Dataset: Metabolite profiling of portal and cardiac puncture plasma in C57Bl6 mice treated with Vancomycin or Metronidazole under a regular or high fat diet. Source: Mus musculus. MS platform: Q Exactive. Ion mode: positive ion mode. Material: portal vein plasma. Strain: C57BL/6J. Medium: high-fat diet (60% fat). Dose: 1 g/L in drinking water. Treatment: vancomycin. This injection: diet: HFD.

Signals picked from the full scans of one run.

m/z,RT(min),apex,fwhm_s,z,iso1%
333.188,1.78,5.0e5,3,-,-
336.199,1.78,4.0e5,2,-,-
631.234,1.78,2.7e5,3,-,-
115.075,1.78,2.7e5,2,-,-
242.145,1.78,2.6e5,3,-,-
239.163,1.79,3.1e6,4,-,-
399.248,1.79,2.4e6,3,1,23
406.313,1.79,2.2e6,4,1,24
419.225,1.79,1.7e6,4,1,25
143.106,1.79,1.0e6,3,-,-
311.182,1.79,7.1e5,4,-,-
359.240,1.79,6.1e5,3,-,-
641.255,1.79,5.6e5,4,-,-
508.205,1.79,5.3e5,3,-,-
325.198,1.79,5.3e5,5,-,-
210.148,1.79,4.9e5,3,-,-
347.157,1.79,4.6e5,2,-,-
365.191,1.79,4.4e5,1,-,-
490.306,1.79,4.2e5,1,-,-
456.226,1.79,4.0e5,2,-,-
309.204,1.79,4.0e5,4,-,-
333.152,1.79,3.5e5,2,-,-
385.244,1.79,2.9e5,2,-,-
283.173,1.79,2.9e5,3,-,-
442.210,1.79,2.7e5,2,-,-
320.241,1.79,1.7e6,4,1,12
97.101,1.79,9.9e5,3,-,-
83.085,1.79,7.0e5,3,-,-
423.196,1.79,5.3e5,5,-,-
282.168,1.79,3.9e5,3,-,-
395.165,1.79,3.8e5,3,-,-
369.187,1.79,3.5e5,4,-,-
159.928,1.79,3.4e5,2,-,-
389.168,1.79,2.8e5,2,-,-
358.228,1.79,2.7e5,2,-,-
291.157,1.79,2.1e5,5,-,-
269.127,1.80,1.6e6,4,1,24
376.193,1.80,1.3e6,3,-,-
221.152,1.80,9.4e5,5,-,-
473.272,1.80,8.4e5,2,-,-
